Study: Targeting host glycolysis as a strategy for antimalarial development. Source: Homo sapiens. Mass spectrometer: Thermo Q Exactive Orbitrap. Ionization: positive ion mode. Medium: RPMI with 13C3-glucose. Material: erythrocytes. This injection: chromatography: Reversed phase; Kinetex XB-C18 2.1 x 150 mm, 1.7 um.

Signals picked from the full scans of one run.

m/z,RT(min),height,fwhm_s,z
327.883,1.36,2.2e5,11,-
186.928,1.36,1.9e5,9,-
191.066,1.40,1.6e5,7,-
152.947,1.43,1.7e5,4,-
192.159,1.43,1.4e5,9,-
169.977,1.43,1.3e5,4,-
243.973,1.44,1.5e5,8,-
327.991,1.44,8.5e4,5,-
232.961,1.45,1.5e5,8,-
406.005,1.45,1.4e5,9,-
203.052,1.46,1.2e5,4,-
196.952,1.48,2.3e5,3,-
78.989,1.49,2.8e5,8,-
292.959,1.49,2.5e5,6,-
285.894,1.49,1.1e5,5,-
191.954,1.55,1.2e5,6,-
122.060,1.55,1.1e5,4,-
215.912,1.55,9.9e4,7,-
210.116,1.56,1.0e5,6,-
221.949,1.57,2.9e5,9,-
209.944,1.57,2.8e5,6,-
237.960,1.57,2.5e5,4,-
173.079,1.57,2.3e5,5,-
107.999,1.57,1.6e5,9,-
197.945,1.58,2.9e5,7,-
340.871,1.58,2.3e5,4,-
198.957,1.58,2.2e5,13,-
174.957,1.58,2.2e5,4,-
275.915,1.58,2.2e5,4,-
205.097,1.58,2.1e5,3,-
122.060,1.58,2.0e5,6,-
225.939,1.58,1.9e5,9,-
128.107,1.58,1.9e5,3,-
233.079,1.58,1.9e5,5,-
151.938,1.58,1.7e5,4,-
196.949,1.58,9.9e4,6,-
215.126,1.58,7.1e4,9,-
301.967,1.59,6.8e4,4,-
79.502,1.60,2.3e5,14,-
79.105,1.60,2.2e5,6,-
